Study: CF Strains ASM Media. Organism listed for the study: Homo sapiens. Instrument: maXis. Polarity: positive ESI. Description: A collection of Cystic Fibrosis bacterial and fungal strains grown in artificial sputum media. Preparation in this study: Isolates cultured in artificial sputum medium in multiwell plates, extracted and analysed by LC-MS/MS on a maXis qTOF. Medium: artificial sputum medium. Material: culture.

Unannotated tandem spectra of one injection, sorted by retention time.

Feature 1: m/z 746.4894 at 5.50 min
m/z	abundance
149.9696	22
227.9664	20
242.1553	31
244.1714	1000
245.1738	238
251.1581	20
260.1659	483
261.1691	83
262.1714	26
415.7426	20
503.3215	29

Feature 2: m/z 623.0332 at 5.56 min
m/z	abundance
244.0083	137
349.9695	197
351.9612	135
352.9470	135
393.9741	253
413.9772	151
415.9824	176
455.9947	245
475.9968	355
477.9913	409
540.0081	867
558.0224	394
621.4202	877
623.0326	1000

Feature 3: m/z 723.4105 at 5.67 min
m/z	abundance
122.0613	75
310.1187	89
335.1061	93
336.1094	79
386.9120	78
409.1618	1000
409.2589	86
410.1673	269
411.1704	83
489.0340	76
513.0870	93
605.5705	78
627.4098	89
668.3119	104

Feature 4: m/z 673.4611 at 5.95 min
m/z	abundance
117.0901	138
173.1023	77
307.0246	87
320.9979	128
326.2075	91
333.9919	216
337.2392	85
341.2059	577
342.2084	172
352.0099	154
357.2063	320
358.2096	81
359.2176	1000
360.2256	266

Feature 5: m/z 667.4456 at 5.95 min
m/z	abundance
335.1908	179
336.1898	72
337.2336	159
340.1590	60
342.2093	53
350.1980	115
351.2073	69
352.2109	1000
353.2053	488
354.2048	108
357.2015	71
359.2144	59
371.2090	173
631.4235	257

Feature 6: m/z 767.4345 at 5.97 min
m/z	abundance
156.0007	40
269.1720	42
297.1356	47
335.2239	60
337.2368	156
433.1696	70
437.1946	43
452.3194	42
453.1904	1000
453.2684	44
453.8300	43
454.1940	175
455.2075	68
695.0187	44

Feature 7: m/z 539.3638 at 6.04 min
m/z	abundance
127.0774	87
184.0724	73
184.0939	73
243.1178	85
245.9434	90
267.2022	70
268.1725	407
269.1754	133
270.1856	1000
271.1894	182
273.1948	73
335.1931	74
353.1999	79
401.2156	69

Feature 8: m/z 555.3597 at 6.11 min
m/z	abundance
140.0678	99
152.0583	64
209.0045	66
235.9375	62
242.1580	119
244.1702	361
270.1872	703
271.1900	120
284.1986	88
286.1833	1000
286.2227	114
287.1867	133
437.1935	281
438.2011	121

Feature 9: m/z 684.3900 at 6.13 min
m/z	abundance
268.1727	54
269.1785	41
270.1871	1000
271.1897	150
272.1893	65
274.1490	21
437.1961	101
438.2012	41

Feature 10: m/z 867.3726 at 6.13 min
m/z	abundance
121.1057	70
135.0762	62
308.2767	63
437.1940	232
438.2045	68
453.1674	1000
453.2283	63
454.1739	236
454.2957	70
454.3253	62
455.1779	103
468.1656	83
471.9151	71
584.9785	67

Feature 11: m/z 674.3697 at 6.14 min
m/z	abundance
99.8697	82
115.0770	77
135.1224	71
258.1241	86
258.1489	89
258.1879	74
259.1486	72
260.1662	1000
261.1707	270
293.1621	86
320.9053	73
373.2057	73
377.2101	74
437.1937	207

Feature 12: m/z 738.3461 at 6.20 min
m/z	abundance
149.0241	194
164.9364	173
215.1208	191
220.1146	194
238.1164	212
240.1267	191
242.9070	185
371.2288	188
416.6955	209
435.1348	221
437.1966	1000
438.1975	533
516.3383	242
644.0051	263

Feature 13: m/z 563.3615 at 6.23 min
m/z	abundance
160.0789	59
184.1291	52
252.0286	51
272.2026	64
284.2075	66
292.1680	1000
293.1733	248
294.1841	940
294.2374	106
295.1885	193
310.1792	64
312.1939	91
314.2809	55
538.2524	51

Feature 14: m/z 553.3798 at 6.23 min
m/z	abundance
149.0228	29
159.0675	21
172.0840	34
173.0829	22
244.1684	34
270.1863	351
271.1905	41
272.2028	315
273.2051	58
282.1803	23
284.2025	1000
285.2099	162
286.1906	32
288.1957	38

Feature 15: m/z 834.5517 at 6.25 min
m/z	abundance
184.0736	36
272.2021	176
273.2068	62
288.1986	82
289.2044	46
292.1691	532
293.1726	47
294.1844	1000
295.1864	192
310.1807	29
312.1923	46
563.3605	35
565.3762	53
566.3727	30

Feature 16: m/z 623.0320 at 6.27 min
m/z	abundance
125.0975	220
153.1352	203
171.1379	232
267.9418	193
272.2042	181
289.9485	189
351.9637	191
413.9771	287
415.9869	169
476.0015	469
477.9889	372
540.0057	874
541.0082	181
623.0347	1000

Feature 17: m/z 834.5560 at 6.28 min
m/z	abundance
270.1871	100
271.1900	122
272.2035	1000
272.2422	146
273.2072	431
274.2099	92
288.1964	811
289.1994	319
292.1682	510
293.1756	123
294.1854	765
295.1865	343
311.1770	104
565.3710	135

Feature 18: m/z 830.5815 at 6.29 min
m/z	abundance
108.8599	37
184.0728	74
184.0968	35
270.1871	399
271.1910	85
272.2013	1000
273.2062	184
288.1971	520
289.2010	174
291.2457	51
292.1696	71
295.1863	55
357.1497	41
559.3796	37

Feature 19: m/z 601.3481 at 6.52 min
m/z	abundance
184.0858	41
288.2103	42
298.2155	55
306.1719	39
320.1911	89
320.2461	41
321.2039	60
322.2726	104
322.3096	57
323.1609	1000
323.2350	40
323.8996	39
324.1602	233
426.3022	39

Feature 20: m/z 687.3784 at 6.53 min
m/z	abundance
240.0836	78
282.2769	193
298.2159	98
317.1482	125
318.1524	81
335.1524	329
336.1557	87
338.1521	89
353.1689	193
409.1917	1000
410.1972	296
411.2053	92
413.1929	117
413.2701	80

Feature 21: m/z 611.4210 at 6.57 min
m/z	abundance
216.1045	37
282.2826	73
296.2031	71
296.2845	39
296.3280	72
297.3315	57
298.2184	1000
299.2208	172
313.3651	39
314.2133	891
315.2167	200
316.2218	39
397.1447	36
445.0556	41

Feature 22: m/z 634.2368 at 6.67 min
m/z	abundance
151.0916	81
260.1689	83
282.2726	135
286.1820	1000
287.1806	100
309.9088	108
323.1205	92
348.0014	85
349.0642	354
350.0720	320
351.0538	83
351.1345	80
351.2609	150
475.2244	81

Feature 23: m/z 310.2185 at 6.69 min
m/z	abundance
130.0634	183
159.0692	1000
160.0747	172
172.0784	649
173.0829	157
175.0640	166
183.0701	334
184.0778	190
186.0939	270
196.0786	290
197.0789	187
200.1065	174
210.0943	392
310.2195	311

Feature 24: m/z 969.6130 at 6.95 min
m/z	abundance
82.9447	84
138.9246	104
189.1561	135
229.1419	109
360.2863	127
374.9401	118
553.2570	89
634.1656	85
672.0231	125
673.3781	1000
674.3817	324
674.5144	96
675.3848	84
967.5450	91

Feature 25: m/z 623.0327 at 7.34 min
m/z	abundance
360.2314	176
373.9677	176
393.9728	349
407.0102	183
455.9891	246
475.9894	274
477.9879	403
479.0003	298
526.2916	176
540.0058	771
541.0125	327
558.0179	573
620.3423	183
623.0325	1000

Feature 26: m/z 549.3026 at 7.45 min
m/z	abundance
69.9403	128
89.0641	106
104.9968	203
191.1128	125
193.9040	121
215.0985	156
233.1157	349
251.1614	106
319.2231	103
379.1732	1000
379.2236	131
380.1660	252
396.2422	103
546.3079	111

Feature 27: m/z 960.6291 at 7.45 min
m/z	abundance
133.0851	69
159.0067	66
327.0988	76
340.3015	58
428.2584	69
455.2989	1000
455.3651	108
456.3037	415
456.7751	61
457.3027	174
527.3181	494
528.3220	270
529.3369	67
549.3083	93

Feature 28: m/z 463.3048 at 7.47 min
m/z	abundance
126.0576	124
127.0396	135
171.0680	124
205.1827	120
218.0753	126
227.1372	141
239.0561	118
269.1523	126
357.1045	133
377.1898	189
391.2997	141
401.2381	128
438.3297	122
463.3051	1000

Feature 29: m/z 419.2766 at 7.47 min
m/z	abundance
143.0953	169
153.1313	139
187.9820	155
209.9596	141
263.1205	152
272.1674	155
277.9400	146
284.9866	139
289.0107	395
293.0021	247
293.1476	141
320.9986	340
378.1797	139
419.2776	1000

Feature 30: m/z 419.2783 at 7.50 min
m/z	abundance
113.9666	109
126.9005	89
127.0394	97
133.1058	112
169.9809	95
180.9600	110
184.0833	104
185.0907	112
191.9776	112
195.1489	107
289.0079	239
289.0448	133
333.9879	104
419.2786	1000

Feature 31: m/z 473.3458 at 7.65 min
m/z	abundance
89.9122	87
93.0741	99
137.0610	81
171.0165	84
172.0788	92
185.0852	102
217.1227	82
223.1154	85
281.1506	87
282.2783	88
286.1756	133
365.1962	84
457.3386	85
473.3473	1000

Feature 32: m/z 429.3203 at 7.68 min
m/z	abundance
93.0684	51
119.0906	59
130.9996	50
153.0699	43
159.1171	56
173.1365	56
205.0176	46
279.1643	45
324.3222	47
327.0763	102
333.8093	51
371.3378	47
406.3847	48
429.3191	1000

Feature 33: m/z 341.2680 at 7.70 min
m/z	abundance
106.0349	140
133.1058	222
137.0960	148
143.0907	157
159.0700	1000
160.0755	136
172.0775	551
173.0817	293
176.0737	148
203.1208	144
242.1541	189
283.2624	181
339.2538	189
341.2697	495

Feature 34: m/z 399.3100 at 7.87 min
m/z	abundance
82.0671	85
121.1014	101
122.1251	82
165.0924	82
184.0753	169
191.0114	89
195.1573	99
254.1349	89
259.7171	82
271.2175	84
335.6971	109
341.2118	87
384.3008	92
399.3099	1000

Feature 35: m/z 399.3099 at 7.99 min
m/z	abundance
86.1044	102
103.9979	117
114.9194	113
155.0710	109
165.0618	111
167.0727	104
184.0735	191
215.0861	137
233.0338	106
283.1977	102
285.1123	198
323.1993	126
397.2429	131
399.3071	1000

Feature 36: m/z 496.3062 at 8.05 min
m/z	abundance
105.0730	67
159.0845	88
162.0568	100
167.1420	70
172.0762	79
178.1339	75
195.1378	119
221.0478	68
224.1411	71
260.1654	1000
261.1693	236
283.2244	72
290.1781	72
474.2413	73

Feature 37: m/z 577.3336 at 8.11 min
m/z	abundance
104.9942	182
117.0881	100
121.0684	108
164.0976	105
223.1302	111
233.1142	186
235.1107	97
379.1717	1000
380.1748	318
391.2799	98
407.2021	641
408.2073	284
575.4098	152
577.3301	198

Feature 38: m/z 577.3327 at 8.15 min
m/z	abundance
117.0935	97
137.1075	105
149.0193	140
181.0080	111
186.1224	94
379.1705	1000
380.1702	356
381.1691	106
404.1993	124
407.2072	321
408.2053	106
516.3349	113
575.4124	202
577.3348	148

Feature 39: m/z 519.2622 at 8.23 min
m/z	abundance
154.9052	140
187.1191	109
188.0829	130
212.1111	142
251.0512	138
260.1208	155
267.1569	118
284.1652	109
299.1590	109
307.1066	157
413.3025	164
436.3304	169
457.2452	111
519.2611	1000

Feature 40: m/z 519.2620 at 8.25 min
m/z	abundance
80.9526	129
199.0393	169
205.0975	138
205.1459	136
209.1212	138
232.1002	118
246.0934	118
249.2625	158
260.1595	114
261.1800	118
286.1761	118
308.1191	216
363.2200	140
519.2617	1000

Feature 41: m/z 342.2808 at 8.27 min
m/z	abundance
81.0689	72
151.1499	68
157.0876	65
159.0698	398
161.0513	71
168.1639	79
172.0775	167
175.0625	97
176.0732	66
177.0399	66
196.0386	78
297.1237	70
340.2706	117
342.2793	1000

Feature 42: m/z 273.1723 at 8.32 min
m/z	abundance
149.0553	351
156.0651	395
156.9156	341
171.0684	368
173.0837	378
174.0519	541
174.8197	470
175.0642	1000
186.0555	654
188.0672	724
199.0651	589
201.1000	422
215.1209	411
256.2622	546

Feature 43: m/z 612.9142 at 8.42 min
m/z	abundance
117.0924	470
163.0019	492
175.1346	1000
186.1212	551
233.2217	705
244.1763	514
251.1940	470
260.1751	463
282.1457	551
342.2918	478
503.3285	537
505.3389	514
511.7548	492
610.3505	544

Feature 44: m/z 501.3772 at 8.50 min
m/z	abundance
97.0686	141
169.0852	116
183.0623	109
195.0711	118
203.1290	109
239.0566	166
260.1064	122
264.2694	132
337.1914	118
350.2034	105
391.2521	128
457.2871	149
498.3440	118
501.3780	1000

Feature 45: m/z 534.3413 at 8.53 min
m/z	abundance
111.1155	47
135.0092	60
167.0726	44
195.0674	44
222.1120	69
249.1148	44
264.2727	61
272.2199	54
348.1979	44
366.1533	63
422.2142	351
423.2192	87
478.2849	61
534.3399	1000

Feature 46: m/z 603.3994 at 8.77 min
m/z	abundance
99.0449	211
199.0615	192
223.1485	257
239.0970	221
362.2209	254
391.1979	206
397.3672	221
409.2734	372
466.3759	173
491.2839	264
543.3808	218
543.4251	221
601.4099	211
603.3951	1000

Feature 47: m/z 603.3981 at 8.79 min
m/z	abundance
247.1264	126
252.2589	119
269.1473	161
277.1551	124
292.1520	117
389.2061	161
409.2694	150
431.2550	156
491.2774	198
521.4026	193
543.3797	374
544.3824	130
576.3799	146
603.3975	1000

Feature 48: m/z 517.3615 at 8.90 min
m/z	abundance
107.0494	193
149.0573	282
195.1017	149
202.1219	153
205.1253	367
206.1246	263
303.1739	403
303.2298	149
344.2034	153
366.7135	185
405.2393	212
427.7938	161
515.3922	452
517.3605	1000

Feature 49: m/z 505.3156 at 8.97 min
m/z	abundance
85.1038	144
95.0851	153
115.0728	156
156.9131	140
160.0688	171
237.1134	709
251.2465	158
293.0872	138
331.1777	138
393.1932	167
394.1994	204
433.3333	135
465.2986	169
505.3139	1000

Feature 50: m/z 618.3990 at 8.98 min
m/z	abundance
137.0732	622
264.1663	333
305.1700	686
365.1987	375
391.2856	524
393.9738	337
413.2215	307
477.9917	775
540.0083	663
562.5167	341
615.5865	389
616.4288	412
616.5822	367
618.3926	1000

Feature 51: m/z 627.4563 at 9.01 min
m/z	abundance
109.1032	218
115.0904	186
242.2939	172
244.1313	234
251.1454	195
264.2657	182
290.1416	203
308.1509	1000
387.1462	191
421.2581	653
458.2540	177
463.2985	264
526.3747	189
569.3890	170

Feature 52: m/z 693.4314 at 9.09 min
m/z	abundance
117.0936	198
175.1342	244
184.0776	172
239.1388	174
282.2791	180
314.1535	164
338.1958	188
549.4836	277
550.5048	180
551.4998	178
629.4141	204
690.4456	251
691.4403	162
693.4296	1000

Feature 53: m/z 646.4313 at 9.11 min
m/z	abundance
133.0895	179
209.0847	177
242.8481	179
264.2700	1000
265.2680	201
280.1620	208
283.1155	251
299.1516	177
335.1067	179
363.2837	195
537.2585	233
547.3724	265
644.4111	345
646.4348	813

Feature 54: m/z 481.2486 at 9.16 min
m/z	abundance
105.0663	89
111.1196	89
125.0996	101
143.0857	123
163.1542	105
171.0787	98
176.1494	89
181.1015	92
213.1021	98
290.1710	107
310.2270	90
319.2051	95
425.1920	143
481.2476	1000

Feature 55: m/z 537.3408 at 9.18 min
m/z	abundance
166.0591	183
185.0820	204
191.1091	167
193.0501	194
218.1173	204
236.1299	434
254.1425	249
264.2671	229
282.2803	261
284.2997	286
296.1491	180
477.3199	219
535.3226	523
537.3403	1000

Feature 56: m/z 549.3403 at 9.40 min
m/z	abundance
165.0571	155
183.0676	235
185.0822	354
199.0907	129
225.1245	115
227.0925	120
263.1385	117
264.2705	1000
282.2818	251
376.1925	129
377.1906	172
379.2181	120
411.3849	136
549.3427	545

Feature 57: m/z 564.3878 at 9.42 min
m/z	abundance
219.2104	372
239.0588	262
258.1359	797
259.1350	237
282.2803	299
283.2821	245
370.2589	487
371.2710	259
392.2379	777
452.2636	361
482.3861	637
504.3658	1000
505.3731	251
564.3934	586

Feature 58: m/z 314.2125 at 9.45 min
m/z	abundance
146.0619	248
147.0695	264
148.0735	126
174.0584	187
175.0643	1000
176.0668	123
186.0568	533
187.0602	173
188.0738	461
189.0760	168
199.0616	147
200.0698	171
312.1982	125
314.2148	554

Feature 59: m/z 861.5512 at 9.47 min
m/z	abundance
184.0757	120
415.1747	794
416.1800	202
471.2387	717
472.2409	245
527.3021	1000
528.3040	473
563.2276	168
581.2414	254
582.2399	138
619.2891	174
637.3012	225
675.3590	115
731.4152	167

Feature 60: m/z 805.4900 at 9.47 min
m/z	abundance
163.1112	52
184.0752	1000
185.0785	127
205.1286	54
360.1801	49
378.1975	41
415.1761	157
416.1792	92
471.2423	209
527.3013	164
528.3062	94
564.2328	48
603.5357	41
805.4906	67

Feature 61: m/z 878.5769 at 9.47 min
m/z	abundance
415.1737	554
471.2435	680
472.2448	355
527.3022	1000
528.3057	551
563.2242	379
581.2364	809
582.2506	277
583.3669	298
619.2875	382
637.2997	436
638.3128	296
693.3609	462
731.4148	395

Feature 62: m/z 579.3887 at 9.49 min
m/z	abundance
150.1378	119
261.1784	132
264.2716	186
282.2834	142
344.1740	182
354.1283	148
378.0176	117
404.3277	121
449.2595	121
465.2495	236
467.2652	284
524.8292	148
577.3693	910
579.3889	1000

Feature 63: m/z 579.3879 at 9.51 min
m/z	abundance
132.9980	179
149.0606	179
171.0591	155
264.2740	453
265.2744	160
313.2702	162
439.2958	181
465.2441	365
467.2629	222
486.3387	169
505.3224	177
577.3732	649
577.6092	162
579.3867	1000

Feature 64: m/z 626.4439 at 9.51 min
m/z	abundance
159.0813	256
219.0992	373
219.1794	292
223.0659	245
239.1022	273
264.2694	401
266.1397	352
275.1642	392
331.2266	250
355.0695	1000
385.1695	392
463.3029	473
568.4215	399
623.0297	412

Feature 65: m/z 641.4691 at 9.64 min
m/z	abundance
223.0981	149
232.1369	253
234.1502	501
260.1704	121
262.1457	248
278.1396	538
280.1555	1000
281.1459	158
477.3199	545
478.3227	142
532.2884	122
579.4136	124
584.3871	135
639.4323	234

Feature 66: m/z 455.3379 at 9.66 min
m/z	abundance
97.0313	141
109.1030	124
111.0509	120
120.0948	150
123.0836	180
125.0644	115
153.0556	1000
168.1017	109
217.1137	146
217.1518	124
249.7612	119
395.1386	115
413.2817	117
453.2252	144

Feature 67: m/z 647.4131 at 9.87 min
m/z	abundance
235.1335	228
252.2704	173
260.1656	1000
261.1746	226
263.1264	220
263.7883	157
264.2716	513
265.2702	155
281.1408	205
282.2808	192
343.2070	212
644.4117	159
645.5261	173
647.4155	702

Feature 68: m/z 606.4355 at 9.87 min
m/z	abundance
190.1260	215
217.1250	279
235.1356	305
258.1497	450
276.1603	1000
304.1589	208
305.1607	160
322.1664	380
336.1826	662
434.2917	388
435.2933	163
494.3094	225
603.4086	243
606.4364	530

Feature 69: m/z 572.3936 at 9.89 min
m/z	abundance
177.0899	353
193.1206	271
202.1248	306
221.0447	303
247.1057	487
248.1302	496
266.1378	427
288.1273	231
348.1396	423
460.2679	438
461.3013	902
462.2939	318
512.3676	526
572.3942	1000

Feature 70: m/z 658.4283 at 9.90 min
m/z	abundance
143.0977	352
157.1248	525
182.0820	571
228.1376	424
267.1060	464
274.1464	515
424.2773	352
426.2655	342
488.3044	521
548.3323	337
599.4485	510
600.4282	525
655.4599	485
658.4270	1000

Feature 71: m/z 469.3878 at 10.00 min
m/z	abundance
103.0533	42
108.0959	46
188.0802	42
218.1286	50
244.0735	41
260.1674	60
266.2998	52
267.3161	45
276.2690	47
314.2146	42
440.3004	237
441.3039	179
442.3034	60
469.3868	1000

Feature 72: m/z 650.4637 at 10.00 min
m/z	abundance
194.2363	216
235.1318	242
263.1324	244
264.2704	1000
265.2739	439
299.1520	233
362.1980	270
487.3651	206
538.3337	304
539.3346	313
647.4183	559
647.5138	255
648.4221	550
650.4619	458

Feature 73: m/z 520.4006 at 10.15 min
m/z	abundance
149.0984	135
151.0745	87
190.1247	193
191.1086	365
192.1132	98
209.1186	197
232.1345	170
250.1452	1000
251.1465	178
278.1414	317
296.1516	323
408.2736	151
409.2876	107
520.4009	543

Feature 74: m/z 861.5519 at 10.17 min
m/z	abundance
415.1757	636
471.2391	606
472.2428	390
527.3012	635
528.3016	244
563.2272	158
581.2379	313
582.2444	171
619.2879	160
637.3036	143
676.3568	114
858.5355	207
859.5532	195
861.5494	1000

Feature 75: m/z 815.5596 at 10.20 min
m/z	abundance
175.1325	337
184.0741	1000
186.1258	293
207.9950	235
260.1603	146
273.1888	291
286.1824	181
447.2936	159
633.5872	142
634.6177	294
796.6661	228
813.5950	178
813.6799	235
815.5630	512

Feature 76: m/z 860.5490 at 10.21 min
m/z	abundance
184.0750	126
288.1920	104
332.1906	102
378.1920	166
379.1995	90
493.2759	87
603.5184	93
800.5245	94
801.5264	117
804.5286	79
856.5676	160
857.5839	85
858.5309	229
860.5473	1000

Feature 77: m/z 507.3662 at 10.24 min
m/z	abundance
87.0495	97
116.0729	98
211.0527	97
218.1520	88
240.1521	88
268.2171	101
277.1916	94
291.0658	88
393.2209	180
395.2397	189
396.2462	192
458.2827	100
505.3536	177
507.3685	1000

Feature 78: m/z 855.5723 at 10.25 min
m/z	abundance
283.0213	194
376.1736	154
388.2229	167
413.2255	161
415.2164	183
416.2289	394
477.3326	132
494.2747	145
516.3265	143
691.4406	247
692.4384	148
754.6075	128
852.5397	134
855.5700	1000

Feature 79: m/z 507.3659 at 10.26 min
m/z	abundance
107.0916	149
142.1718	107
282.3082	141
309.2964	112
317.0566	116
337.2499	141
341.0388	107
395.2380	441
396.2406	169
419.3251	98
468.3416	116
485.2956	103
487.3735	119
507.3670	1000

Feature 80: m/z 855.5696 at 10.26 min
m/z	abundance
314.1735	166
378.1960	309
387.2211	183
415.2232	183
421.2565	172
434.2384	155
461.2847	187
516.3236	198
573.4078	177
691.4460	260
692.4543	158
693.4713	158
851.5690	215
855.5721	1000

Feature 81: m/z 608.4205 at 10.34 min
m/z	abundance
181.0860	145
225.0775	604
226.0777	173
227.0938	287
239.0592	226
300.2395	192
435.2796	167
494.2825	284
495.2972	472
545.3810	218
548.4048	192
605.4059	1000
606.4088	741
608.4196	864

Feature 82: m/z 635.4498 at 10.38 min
m/z	abundance
107.0877	69
250.2533	89
264.2709	209
282.2782	76
362.2736	81
409.1885	89
521.3122	112
523.3253	126
524.3313	119
632.6308	69
633.3397	68
633.4377	514
633.5125	103
635.4517	1000

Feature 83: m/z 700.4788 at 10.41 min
m/z	abundance
184.0752	1000
249.0711	147
320.1515	181
416.2054	168
561.4879	160
563.5098	147
588.3463	177
591.3183	158
605.5576	168
640.4528	259
641.4580	214
697.5190	339
698.5125	210
700.4778	806

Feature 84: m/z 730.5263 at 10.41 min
m/z	abundance
87.0459	103
184.0763	1000
239.2346	121
279.2675	96
286.1862	102
291.1475	119
307.1994	91
558.5340	93
589.5182	153
591.5329	186
618.4601	123
633.5704	96
727.6487	92
730.5206	255

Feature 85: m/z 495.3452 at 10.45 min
m/z	abundance
109.0693	132
117.1009	153
153.0610	150
181.0518	200
199.0586	132
249.7928	132
308.3323	175
309.1023	123
336.8266	141
383.2144	173
384.2251	203
407.2464	146
426.7909	155
495.3432	1000

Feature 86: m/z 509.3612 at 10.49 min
m/z	abundance
112.0857	81
144.1411	83
188.0691	92
235.2083	93
264.1662	85
279.1143	78
283.1787	147
285.8429	95
361.7947	95
397.2411	240
398.2324	124
448.3536	82
469.3755	85
509.3600	1000

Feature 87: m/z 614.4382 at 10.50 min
m/z	abundance
115.0727	144
115.0884	230
138.0378	130
149.0605	202
169.1576	150
223.0619	163
224.2034	148
239.0587	132
295.1872	138
390.1886	134
440.3419	160
502.3192	191
503.3294	193
614.4395	1000

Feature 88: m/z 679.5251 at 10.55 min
m/z	abundance
279.1390	313
353.2041	233
391.2572	1000
392.2594	195
393.2575	178
465.3369	208
466.3349	176
521.3944	443
552.3116	227
577.4539	197
677.4074	370
677.4846	188
677.5893	169
679.5225	317

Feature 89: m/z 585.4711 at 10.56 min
m/z	abundance
99.0805	32
152.1538	32
170.0663	31
177.0888	31
183.1000	32
258.1560	33
264.2715	39
299.3017	36
313.1961	55
363.0679	32
371.2494	33
509.6209	32
516.2299	31
585.4712	1000

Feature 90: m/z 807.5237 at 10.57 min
m/z	abundance
87.0427	92
117.0917	126
146.9822	125
184.0740	299
206.8945	92
388.2422	95
535.2952	88
575.4152	117
705.5369	126
745.5005	101
803.6393	103
804.5435	110
805.5136	312
807.5193	1000

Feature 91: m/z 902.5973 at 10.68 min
m/z	abundance
86.9810	120
200.1177	153
261.1769	122
293.1726	115
340.1576	143
359.2230	113
388.1803	189
457.2583	128
563.2219	120
738.5363	134
784.5730	115
899.5900	212
900.5884	208
902.5986	1000
